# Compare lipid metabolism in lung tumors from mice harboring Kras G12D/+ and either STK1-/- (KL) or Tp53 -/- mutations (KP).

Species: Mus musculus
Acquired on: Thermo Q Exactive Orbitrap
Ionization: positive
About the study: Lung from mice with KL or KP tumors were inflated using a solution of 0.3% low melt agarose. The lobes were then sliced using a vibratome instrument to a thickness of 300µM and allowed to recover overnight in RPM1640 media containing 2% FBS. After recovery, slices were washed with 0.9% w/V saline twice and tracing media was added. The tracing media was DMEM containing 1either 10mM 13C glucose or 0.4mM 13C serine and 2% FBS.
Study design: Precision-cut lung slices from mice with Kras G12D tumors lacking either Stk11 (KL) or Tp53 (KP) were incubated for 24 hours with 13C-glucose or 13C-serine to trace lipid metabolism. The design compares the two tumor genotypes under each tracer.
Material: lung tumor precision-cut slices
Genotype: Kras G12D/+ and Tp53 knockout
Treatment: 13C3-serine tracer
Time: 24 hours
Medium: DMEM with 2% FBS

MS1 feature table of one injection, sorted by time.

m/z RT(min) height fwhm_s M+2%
583.566 15.25 4.7e6 6 6
1473.971 15.25 2.1e6 10 27
849.704 15.25 7.0e5 12 -
1471.962 15.25 4.3e6 8 -
680.691 15.25 6.4e5 7 -
718.634 15.26 1.8e6 10 -
852.645 15.26 1.1e6 12 -
865.730 15.26 9.5e5 7 -
682.698 15.26 7.0e5 7 -
842.744 15.27 4.4e6 7 93
843.686 15.27 1.3e6 13 -
885.803 15.28 1.1e6 3 -
864.726 15.28 8.1e5 5 -
798.712 15.28 7.1e5 24 -
986.912 15.28 6.4e5 31 -
681.694 15.28 6.3e5 8 -
1472.965 15.29 3.5e6 8 -
870.749 15.29 3.5e6 16 -
834.781 15.29 9.3e5 10 -
719.637 15.29 9.0e5 11 -
598.576 15.29 7.8e5 6 -
1453.993 15.29 6.8e5 7 -
853.649 15.29 6.7e5 12 -
808.775 15.30 2.4e6 19 -
689.644 15.30 6.9e5 8 -
634.650 15.31 5.2e6 18 -
905.778 15.31 1.0e6 18 -
1022.816 15.31 7.4e5 26 -
1351.373 15.32 5.7e6 9 82
832.775 15.32 4.3e6 17 -
934.786 15.32 2.0e6 14 -
659.597 15.32 9.5e5 6 -
942.847 15.32 9.3e5 38 -
674.608 15.32 8.4e5 7 -
882.827 15.32 7.3e5 7 -
904.775 15.33 1.6e6 14 -
908.805 15.33 1.2e6 18 -
856.679 15.33 1.1e6 7 -
856.737 15.33 8.6e5 16 -
1040.770 15.33 8.4e5 9 -
884.770 15.33 7.8e5 20 -
883.830 15.33 7.0e5 7 -
1350.372 15.34 3.7e6 11 -
920.310 15.35 1.1e6 5 54
915.820 15.35 8.0e5 28 -
880.715 15.36 7.7e5 9 -
1401.970 15.36 7.0e5 9 -
535.508 15.36 6.2e5 20 -
609.570 15.37 8.4e5 7 -
920.771 15.37 7.6e5 6 -
788.616 15.37 6.7e5 17 -
914.816 15.38 1.3e6 21 -
909.809 15.38 7.0e5 19 -
642.603 15.39 6.8e6 7 10
874.717 15.39 3.9e6 17 -
537.524 15.39 2.6e6 18 -
952.775 15.39 2.5e6 13 29
903.741 15.39 2.4e6 20 -
809.779 15.39 1.3e6 22 -
1400.968 15.39 1.3e6 13 -
647.558 15.39 1.1e6 7 -
647.458 15.39 2.3e6 7 -
909.788 15.39 1.9e6 29 -
1416.991 15.39 1.8e6 13 41
854.745 15.39 1.4e6 6 -
881.756 15.40 7.2e6 15 -
603.534 15.40 1.9e6 26 -
847.678 15.40 1.5e6 19 -
894.692 15.40 1.1e6 14 -
923.728 15.40 6.9e5 8 -
836.734 15.40 6.7e5 5 -
779.747 15.41 2.0e6 28 -
921.693 15.41 1.8e6 10 -
910.821 15.41 1.7e6 22 -
906.812 15.41 1.2e6 14 -
660.613 15.41 8.0e5 13 -
810.754 15.42 2.0e6 20 20
1399.964 15.42 1.5e6 14 -
875.720 15.42 8.6e5 13 -
937.667 15.42 7.2e5 5 -
887.745 15.43 3.0e6 16 -
1421.945 15.43 7.1e5 10 -
781.459 15.44 1.9e6 6 -
922.698 15.44 1.3e6 8 -
883.761 15.44 1.0e6 16 -
867.727 15.45 6.5e6 13 -
656.582 15.45 3.3e6 7 -
605.549 15.45 3.0e6 7 -
907.815 15.45 9.0e5 13 -
948.712 15.45 6.4e5 12 -
609.582 15.46 8.9e5 7 -
604.538 15.46 8.4e5 19 -
888.749 15.46 1.9e6 17 -
897.731 15.46 1.9e6 13 -
866.765 15.46 8.0e5 17 -
624.592 15.46 7.6e5 7 -
778.743 15.47 3.3e6 33 -
699.677 15.48 2.3e6 13 -
922.725 15.48 1.3e6 9 -
982.879 15.49 4.2e6 50 -
865.764 15.49 1.3e6 18 -
684.665 15.49 1.1e6 6 -
864.801 15.49 1.0e6 19 -
702.675 15.50 1.8e6 8 -
677.627 15.50 7.4e5 7 -
918.823 15.50 7.1e5 17 -
947.708 15.50 6.5e5 13 -
985.889 15.51 2.6e6 52 -
860.806 15.51 2.3e6 21 20
668.618 15.53 1.3e6 11 -
945.763 15.53 1.2e6 11 -
858.718 15.53 8.5e5 8 -
1536.419 15.53 6.7e5 5 -
968.761 15.53 1.6e6 28 -
676.624 15.53 1.6e6 7 -
633.581 15.53 1.1e6 10 -
626.522 15.53 6.4e5 17 -
946.725 15.54 3.9e6 10 -
675.645 15.54 2.7e6 7 -
674.642 15.55 3.4e6 6 -
676.648 15.55 2.8e6 6 -
636.656 15.55 2.6e6 6 -
1475.995 15.56 1.7e6 8 46
1306.319 15.56 1.3e6 5 88
1305.316 15.56 9.7e5 5 -
1506.380 15.56 6.5e5 8 -
846.751 15.57 7.3e6 11 -
966.754 15.57 6.0e6 32 -
879.762 15.57 3.3e6 16 -
947.729 15.57 2.6e6 11 -
1493.021 15.57 2.3e6 8 39
1427.986 15.57 2.1e6 11 -
625.519 15.57 1.6e6 10 -
984.886 15.57 1.5e6 29 -
1507.389 15.57 1.3e6 8 71
880.678 15.57 1.1e6 6 -
1497.977 15.57 7.7e5 7 -
1330.307 15.57 6.5e5 5 -
1443.006 15.58 5.7e6 11 44
637.658 15.58 1.3e6 5 -
1535.417 15.58 7.1e5 7 -
1529.377 15.58 6.9e5 7 -
696.686 15.59 5.9e6 7 12
1485.402 15.59 7.3e5 8 -
573.487 15.59 2.3e6 12 -
932.806 15.59 1.2e6 18 -
948.734 15.59 8.8e5 11 -
960.804 15.59 8.5e5 26 -
1425.979 15.60 4.6e6 12 -
829.747 15.60 3.5e6 16 -
756.613 15.60 7.9e5 11 -
878.759 15.61 4.1e6 19 -
905.744 15.61 7.1e5 10 -
1447.961 15.62 2.6e6 10 -
1446.015 15.62 1.0e6 12 -
828.744 15.63 5.4e6 18 -
978.848 15.63 4.3e6 40 -
858.749 15.63 1.9e6 10 -
912.792 15.63 7.3e5 7 -
935.826 15.64 1.3e6 30 -
959.803 15.64 9.6e5 16 -
660.665 15.64 6.8e5 13 -
609.581 15.65 1.7e6 8 -
591.571 15.65 1.6e6 7 -
748.696 15.65 1.5e6 26 -
856.678 15.65 1.1e6 6 -
518.368 15.65 1.0e6 4 -
824.681 15.65 9.8e5 11 -
1428.988 15.65 9.5e5 9 -
1004.863 15.66 3.5e6 38 -
857.746 15.66 3.4e6 11 -
626.608 15.66 2.4e6 7 -
697.589 15.66 6.4e5 21 -
979.851 15.66 3.4e6 39 -
956.806 15.66 7.6e5 15 -
1500.998 15.66 6.7e5 9 -
1056.894 15.66 6.4e5 12 -
897.694 15.67 2.3e6 16 -
934.822 15.67 2.0e6 35 -
987.895 15.67 9.2e5 18 -
634.640 15.67 9.1e5 7 -
571.472 15.67 8.1e5 17 -
682.597 15.68 1.7e6 6 -
896.707 15.68 7.2e5 6 -
787.604 15.68 6.3e5 6 -
1517.022 15.69 8.2e5 12 -
979.764 15.69 7.4e5 14 -
1054.296 15.70 4.0e6 6 79
977.757 15.70 2.3e6 16 -
823.678 15.70 1.7e6 28 -
889.761 15.70 1.1e6 17 -
1499.992 15.70 8.7e5 5 -
954.760 15.70 8.1e5 18 -
577.519 15.71 2.6e6 37 -
975.809 15.71 2.2e6 19 -
887.815 15.71 9.2e5 20 -
913.667 15.71 7.3e5 13 -
686.641 15.72 8.2e5 4 -
924.731 15.73 2.7e6 10 -
878.780 15.73 1.3e6 9 -
896.710 15.73 6.7e5 5 -
1703.506 15.73 1.9e6 15 -
884.768 15.73 9.1e5 10 -
622.649 15.73 7.8e5 6 -
945.720 15.73 7.1e5 16 -
1680.509 15.73 6.5e5 16 -
743.652 15.74 3.1e6 16 -
905.779 15.74 1.2e6 12 -
953.756 15.74 1.0e6 14 -
1706.517 15.74 6.8e5 13 -
899.701 15.74 6.3e5 26 -
855.744 15.75 1.7e6 14 -
944.826 15.75 8.3e5 18 -
907.842 15.76 2.7e6 45 -
780.707 15.76 2.0e6 16 -
1733.466 15.76 1.5e6 14 -
1710.468 15.76 7.3e5 25 -
742.649 15.78 4.5e6 19 -
902.782 15.78 4.1e6 19 -
1708.462 15.78 1.4e6 9 -
578.522 15.78 1.3e6 20 -
946.725 15.78 7.1e5 13 -
879.731 15.79 7.0e6 19 -
894.703 15.79 4.1e6 24 -
929.747 15.79 2.5e6 26 -
915.794 15.79 1.9e6 20 -
694.634 15.79 1.8e6 9 -
978.760 15.79 1.7e6 16 -
1732.462 15.79 1.3e6 15 -
1734.469 15.79 1.1e6 12 -
659.597 15.79 8.9e5 10 -
732.613 15.79 8.3e5 6 -
1729.514 15.80 1.8e6 11 -
672.665 15.80 8.8e5 6 -
690.675 15.80 8.7e5 6 -
1760.571 15.80 8.3e5 8 -
893.699 15.81 6.9e6 23 -
903.785 15.81 2.6e6 20 -
943.715 15.81 2.6e6 28 -
860.710 15.81 1.4e6 6 -
1493.021 15.81 1.1e6 9 -
948.743 15.81 8.6e5 12 -
928.743 15.82 6.4e6 27 -
904.774 15.82 1.7e6 23 -
964.807 15.82 9.3e5 23 -
921.763 15.82 8.9e5 13 -
1728.510 15.83 2.7e6 13 -
914.792 15.83 2.5e6 23 -
1782.478 15.83 9.1e5 7 -
1735.471 15.83 7.3e5 13 -
768.649 15.83 6.8e5 7 -
916.796 15.84 1.4e6 18 -
880.735 15.85 2.2e6 21 -
942.846 15.85 8.0e5 5 -
1001.755 15.85 6.4e5 16 -
1727.507 15.86 2.4e6 12 -
965.809 15.86 8.5e5 24 -
997.804 15.87 6.1e6 16 -
1017.773 15.87 4.3e6 12 17
1783.480 15.87 9.7e5 4 -
1473.976 15.87 4.9e6 12 41
1455.004 15.87 2.0e6 7 -
1705.513 15.87 1.3e6 20 -
1777.523 15.87 9.6e5 12 64
623.503 15.87 9.1e5 8 -
896.704 15.87 6.9e5 7 -
917.799 15.87 6.4e5 14 -
602.522 15.88 3.6e6 9 -
1016.770 15.89 6.2e6 13 -
814.671 15.89 6.5e5 5 -
953.799 15.90 8.0e5 23 -
830.699 15.91 9.9e5 7 -
944.718 15.92 1.8e6 18 -
708.613 15.92 1.6e6 6 -
603.524 15.92 7.0e5 9 -
933.846 15.92 6.8e5 14 -
986.912 15.94 8.5e5 30 -
952.796 15.94 1.2e6 22 -
932.843 15.94 9.9e5 16 -
810.718 15.94 9.8e5 8 -
1456.007 15.94 6.7e5 6 -
868.760 15.97 5.9e6 7 23
824.655 15.97 2.3e6 9 -
851.753 15.97 6.9e5 6 -
890.742 15.98 2.0e6 7 -
945.762 15.98 1.8e6 23 -
886.726 15.98 8.6e5 8 -
744.650 15.99 8.4e5 6 -
1031.882 15.99 8.2e5 27 -
780.743 16.00 2.9e6 14 21
898.698 16.00 1.5e6 11 -
826.661 16.00 6.5e5 6 -
935.793 16.00 6.4e5 16 -
804.743 16.00 1.3e6 13 -
652.623 16.00 8.9e5 8 -
856.715 16.01 1.4e6 9 -
1030.879 16.01 1.3e6 17 -
1709.465 16.01 1.2e6 11 -
1754.524 16.01 7.0e5 7 -
886.749 16.01 6.7e5 12 -
933.787 16.02 2.6e6 15 -
931.771 16.02 2.1e6 16 -
847.679 16.02 7.7e5 8 -
987.916 16.03 7.5e5 7 -
875.688 16.03 6.4e5 7 -
857.718 16.04 6.9e5 13 -
859.713 16.05 3.3e6 15 -
837.734 16.05 1.7e6 19 -
680.633 16.05 9.3e5 16 -
856.765 16.06 7.4e6 16 -
976.832 16.06 7.3e6 33 -
944.760 16.06 6.8e6 22 -
535.508 16.06 6.6e5 24 -
948.713 16.07 1.5e6 18 -
832.716 16.08 1.0e6 10 -
1402.982 16.08 9.2e5 8 -
878.779 16.09 5.6e6 20 -
509.492 16.09 2.4e6 18 -
721.653 16.09 8.4e5 10 -
932.775 16.10 1.4e6 16 -
908.841 16.10 1.2e6 13 -
1764.520 16.10 7.2e5 7 -
886.786 16.11 2.2e6 46 -
860.716 16.11 1.6e6 15 -
1419.006 16.11 9.1e5 6 -
799.681 16.11 6.2e5 7 -
720.650 16.12 1.9e6 12 -
891.796 16.12 1.7e6 19 -
1735.564 16.12 9.9e5 11 -
1759.566 16.12 8.8e5 7 -
1401.979 16.12 8.7e5 15 -
835.722 16.12 7.9e5 9 -
838.737 16.13 8.7e5 8 -
947.708 16.14 2.1e6 16 -
862.785 16.14 1.6e6 15 -
834.719 16.14 1.2e6 8 -
668.682 16.15 2.6e6 7 -
887.789 16.15 1.3e6 26 -
944.863 16.15 6.7e5 28 -
1679.506 16.16 7.5e6 13 -
1681.513 16.16 5.1e6 13 16
1495.037 16.16 5.0e6 9 48
666.675 16.16 3.7e6 7 -
627.534 16.16 3.3e6 9 -
667.679 16.16 2.9e6 8 -
871.746 16.16 2.8e6 12 -
1500.996 16.16 1.8e6 9 34
699.595 16.16 1.6e6 6 -
871.705 16.16 1.4e6 18 -
892.797 16.16 1.3e6 13 -
920.827 16.16 1.2e6 18 -
815.553 16.16 9.3e5 10 -
965.872 16.16 6.9e5 3 -
753.721 16.16 6.7e5 11 -
1479.014 16.17 3.3e6 9 25
863.788 16.17 1.2e6 9 -
729.572 16.18 1.3e6 6 -
577.508 16.18 1.2e6 14 -
749.547 16.18 8.3e5 7 -
870.702 16.19 5.2e6 18 -
1684.462 16.19 3.6e6 14 69
879.783 16.19 3.5e6 19 -
1499.992 16.19 1.8e6 9 -
628.538 16.19 1.6e6 9 -
547.472 16.19 9.9e5 15 -
751.715 16.20 5.6e6 32 -
874.697 16.20 2.3e6 15 -
700.598 16.20 9.5e5 7 -
551.503 16.21 6.4e6 20 -
1478.010 16.21 3.6e6 9 -
1733.553 16.21 6.4e5 8 -
710.701 16.21 6.2e5 8 -
576.506 16.21 5.7e6 18 -
728.569 16.21 4.5e6 6 -
890.791 16.21 3.4e6 18 -
887.825 16.21 3.0e6 27 -
893.799 16.21 9.0e5 13 -
966.754 16.21 6.3e5 13 -
860.768 16.22 1.5e6 19 -
819.779 16.22 8.7e5 3 -
853.784 16.22 8.6e5 20 -
1025.898 16.22 6.3e5 13 -
924.741 16.23 8.4e5 8 -
886.822 16.24 5.3e6 25 -
858.730 16.24 7.5e5 13 -
553.510 16.24 7.5e5 11 -
873.693 16.25 4.5e6 17 -
889.668 16.25 1.2e6 13 -
995.330 16.25 6.7e5 5 -
811.757 16.26 1.6e6 15 -
888.828 16.26 1.4e6 13 -
564.543 16.28 9.8e5 26 -
836.735 16.28 8.7e5 12 -
890.670 16.28 6.7e5 15 -
871.764 16.28 7.2e6 12 -
1509.412 16.28 1.2e6 7 59
810.754 16.29 2.3e6 16 -
1531.394 16.29 1.9e6 7 50
643.657 16.30 7.4e5 7 -
737.724 16.30 7.1e5 5 -
